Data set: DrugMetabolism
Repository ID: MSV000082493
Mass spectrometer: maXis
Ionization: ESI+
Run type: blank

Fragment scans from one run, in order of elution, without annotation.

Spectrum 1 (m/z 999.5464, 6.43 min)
strong (>30%): 337.1046
medium (5-30%): 338.1062 685.4399 686.4401
weak (<5%): 101.0910 117.0865 175.1302 233.1757 291.2178 339.1141 685.3888 687.4378

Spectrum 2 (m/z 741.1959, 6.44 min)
strong (>30%): 299.0605 429.0923 503.1056 504.1046
medium (5-30%): 149.0422 239.0917 281.0500 295.1093 300.0644 355.0728 359.0290 360.0331 409.2715 415.0376 438.2905 467.3121 496.8326 685.4279

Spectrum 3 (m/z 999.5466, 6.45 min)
strong (>30%): 337.1051
medium (5-30%): 338.1061 685.4423 686.4362
weak (<5%): 99.0768 175.1321 215.1541 233.1765 320.2406 687.4404

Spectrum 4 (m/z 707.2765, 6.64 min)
strong (>30%): 365.1370
medium (5-30%): 366.1450 705.4893
weak (<5%): 117.0834 163.0751 209.0772 215.1409 219.1353 221.1896 288.0428 367.1358 380.2377 397.0555 438.2856 447.3109 615.5302 622.0136 703.8298

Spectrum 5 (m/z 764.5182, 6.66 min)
strong (>30%): 764.5223
medium (5-30%): 108.0856 137.1043 175.1331 204.1551 261.1299 271.0323 283.2675 349.2050 351.2536 360.2035 367.2662 390.1456 421.2385 449.2992 475.2711 546.3123 762.5352

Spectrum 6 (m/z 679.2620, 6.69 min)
strong (>30%): 337.1043 365.1365 366.1390
medium (5-30%): 338.1063
weak (<5%): 243.0961 263.0019 367.1387 380.2033 436.2613 551.3309 659.4993 677.4242

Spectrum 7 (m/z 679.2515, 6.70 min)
strong (>30%): 337.1038 365.1370
medium (5-30%): 338.1064 366.1404
weak (<5%): 117.0851 159.1318 337.1490 367.1392 404.1984 677.5361

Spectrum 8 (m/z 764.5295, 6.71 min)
strong (>30%): 764.5267
medium (5-30%): 117.0851 175.1277 216.1630 233.1105 233.1823 273.2036 283.2606 377.1679 421.2279 450.3246 493.0140 497.3405 679.4341 706.4931 737.4890 757.2060 762.8594

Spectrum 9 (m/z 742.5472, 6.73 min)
strong (>30%): 108.0819 117.0880 175.1289 233.1731
medium (5-30%): 87.0388 101.0917 115.0709 157.1170 166.1186 176.1299 204.1513 253.1975 291.2156 297.2785 309.2276 639.4636 739.6104 740.6337

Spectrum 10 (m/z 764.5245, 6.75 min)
strong (>30%): 764.5242
medium (5-30%): 117.0874 152.9986 166.1246 175.1294 197.0082 233.1756 235.1526 243.0500 273.1851 282.0739 284.2711 307.1025 313.1979 367.1621 447.2759 723.3773 745.0278

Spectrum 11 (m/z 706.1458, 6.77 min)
strong (>30%): 365.1381
medium (5-30%): 108.0795 193.7697 337.1037 366.1433 703.5549 706.1483
weak (<5%): 99.0754 115.0655 232.1104 234.1653 268.1750 363.3034 365.0717 461.1698 495.3271 507.2563 669.2286

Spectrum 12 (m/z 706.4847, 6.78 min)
strong (>30%): 365.1361 366.1401
medium (5-30%): 283.2595 337.1030 706.4798
weak (<5%): 108.0798 117.0873 133.9688 151.1037 227.0762 273.1883 338.1075 351.2135 415.8163 464.2317 467.3138 467.8554 483.2304

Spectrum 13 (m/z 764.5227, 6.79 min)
strong (>30%): 764.5289
medium (5-30%): 108.0810 115.0724 117.0906 224.1633 233.1727 283.2674 292.3120 337.0926 357.2123 380.2444 409.2601 474.2718 502.3140 563.5361 679.4615 762.5358 762.9147

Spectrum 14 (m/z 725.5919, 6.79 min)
strong (>30%): 663.4501 725.5892
medium (5-30%): 175.1334 251.0508 337.1128 419.1749 439.2090 440.2358 495.2683 551.3233 552.3353 607.3876 608.3914 664.4542 665.4678 685.4406 685.4608 686.4356

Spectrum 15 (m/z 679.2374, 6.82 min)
strong (>30%): 337.1051 365.1360 366.1401
medium (5-30%): 338.1067
weak (<5%): 362.9925 369.1848 483.3541 659.0093

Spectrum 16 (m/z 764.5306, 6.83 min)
strong (>30%): 764.5259
medium (5-30%): 117.0880 137.1082 175.0874 175.1305 204.1578 283.2599 337.1101 344.9013 383.2546 421.2405 467.3199 474.7334 559.3542 563.3618 669.9389 701.9216 762.8704

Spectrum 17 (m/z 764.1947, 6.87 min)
strong (>30%): 764.1906
medium (5-30%): 87.0399 117.0875 157.1214 175.1299 206.1424 224.1727 233.1743 251.1476 291.2162 360.7358 438.2831 438.7918 445.7790 474.7703 496.3204 621.4880 762.6174

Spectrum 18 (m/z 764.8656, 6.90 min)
strong (>30%): 764.8628
medium (5-30%): 115.0707 117.0883 157.1175 175.1281 267.1905 283.2583 290.1518 291.2202 299.1574 319.1707 337.1102 422.3045 447.2969 496.8289 505.3422 679.4633 762.8729

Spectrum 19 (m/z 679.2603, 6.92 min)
strong (>30%): 337.1028 365.1350
medium (5-30%): 338.1090 366.1392
weak (<5%): 367.1411

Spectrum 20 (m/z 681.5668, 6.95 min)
strong (>30%): 337.1025 365.1357
medium (5-30%): 338.1046 366.1413 681.5640
weak (<5%): 101.0900 115.0737 117.0886 166.1260 215.1426 233.1712 339.1121 365.0922 367.1437

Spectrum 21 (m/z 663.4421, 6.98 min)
strong (>30%): 495.2679 496.2660 551.3287 607.3909
medium (5-30%): 117.0874 244.8192 252.0444 283.2425 283.2680 284.2612 331.1449 365.3968 439.1969 552.3582 597.9849 608.4024 609.3842 643.5062

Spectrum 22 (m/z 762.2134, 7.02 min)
strong (>30%): 103.0724 115.0716 117.0860 169.0911 175.1273 193.7723 261.1311 283.0850 300.1563 318.1836 332.9004 357.2101 369.3509 395.2680 415.7366 484.4608 612.9068 737.5132

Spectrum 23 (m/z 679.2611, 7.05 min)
strong (>30%): 337.1047 365.1354
medium (5-30%): 338.1078 366.1373 367.1515
weak (<5%): 234.1752 265.0103

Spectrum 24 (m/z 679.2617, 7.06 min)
strong (>30%): 337.1039 365.1355 366.1382
medium (5-30%): 338.1034
weak (<5%): 197.1169 243.1006 283.2680 339.1149 367.1444 369.1282 659.5295 677.4461

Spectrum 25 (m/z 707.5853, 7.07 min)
strong (>30%): 365.1359
medium (5-30%): 108.0841 272.1780 366.1355 707.5891
weak (<5%): 117.0877 195.1470 233.1728 243.1535 244.1671 337.1042 361.7979 365.2382 399.2215 438.7926 563.3867 682.0015 705.5685

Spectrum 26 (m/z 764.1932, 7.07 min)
strong (>30%): 764.1868
medium (5-30%): 101.0829 117.0864 157.1146 209.0342 213.1224 233.1710 253.1510 264.9406 273.1833 363.9150 540.2562 629.6749 633.4441 664.2431 679.4612 695.1683 737.4992

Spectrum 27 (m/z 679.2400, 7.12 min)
strong (>30%): 337.1050 365.1357
medium (5-30%): 338.1063 366.1390
weak (<5%): 367.1666 677.4684 677.5194

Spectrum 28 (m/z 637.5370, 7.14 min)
strong (>30%): 637.5388
medium (5-30%): 137.0887 176.1191 299.2543 307.1480 311.2957 317.1184 337.1232 377.1548 409.0950 486.3599 508.5408 512.0601 547.1096 580.5595 617.3528 618.2206 635.4047

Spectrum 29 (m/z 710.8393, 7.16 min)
strong (>30%): 365.1363 366.1382 707.5798
medium (5-30%): 117.0876 157.1146 166.1260 186.1251 195.1453 233.1769 253.1149 291.2200 337.1082 367.1468 514.3441 541.2360 664.2136 707.4919 708.5716

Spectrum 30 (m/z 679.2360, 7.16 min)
strong (>30%): 337.1050 365.1350 366.1417
medium (5-30%): 338.1097
weak (<5%): 153.1045 184.2284 197.0742 289.1408 338.1597 339.1103 367.1430

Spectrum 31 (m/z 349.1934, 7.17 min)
strong (>30%): 111.1120 205.0104 209.9819 245.0310 255.0620 277.1483 285.1649 291.1104 291.1468 297.1782 300.9059 304.6952 306.2731 314.0604 324.9996 329.1903 330.2393 346.9749

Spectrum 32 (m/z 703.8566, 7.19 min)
strong (>30%): 365.1365 366.1354
medium (5-30%): 117.0866 157.1228 175.1324 233.1838 254.0145 261.1324 262.1977 272.8633 309.3096 320.2328 339.1267 365.2038 367.2585 378.3338 531.2452 587.2013

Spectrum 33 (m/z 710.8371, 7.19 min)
strong (>30%): 365.1352 366.1430
medium (5-30%): 115.0751 206.0181 215.1466 561.3597 707.5917 708.5819
weak (<5%): 146.1050 155.0808 157.1186 214.1386 297.2277 368.1651 369.7603 456.3343 619.3950 636.3329

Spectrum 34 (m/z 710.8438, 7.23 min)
strong (>30%): 365.1378 366.1386
medium (5-30%): 108.0804 117.0892 137.1074 157.1185 175.1291 186.1207 195.8058 233.1756 235.1557 337.1026 367.1399 687.9834 707.5627 708.5826
weak (<5%): 316.1009 707.4816

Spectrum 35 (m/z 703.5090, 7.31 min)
strong (>30%): 365.1394
medium (5-30%): 99.0430 115.0767 117.0881 135.1089 137.1011 175.1292 200.0051 211.0907 215.0320 251.1837 258.0958 291.2183 302.0362 366.1397 387.1950 425.3109 700.6349

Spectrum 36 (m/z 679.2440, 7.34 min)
strong (>30%): 337.1039 365.1364
medium (5-30%): 338.1042 366.1416
weak (<5%): 148.9713 264.9611 277.0109 298.9466 339.1118 365.0820 366.1801 367.1484 383.9994 386.7922 596.0356 614.0264 615.7891 636.1109

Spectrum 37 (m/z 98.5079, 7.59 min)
strong (>30%): 86.9986 96.0055
medium (5-30%): 77.9935 89.9597 90.9431 92.9956 95.0069 97.0003

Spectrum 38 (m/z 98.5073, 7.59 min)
strong (>30%): 86.9989 96.0049
medium (5-30%): 90.9417 97.0053
weak (<5%): 78.0755 86.0007 96.0757
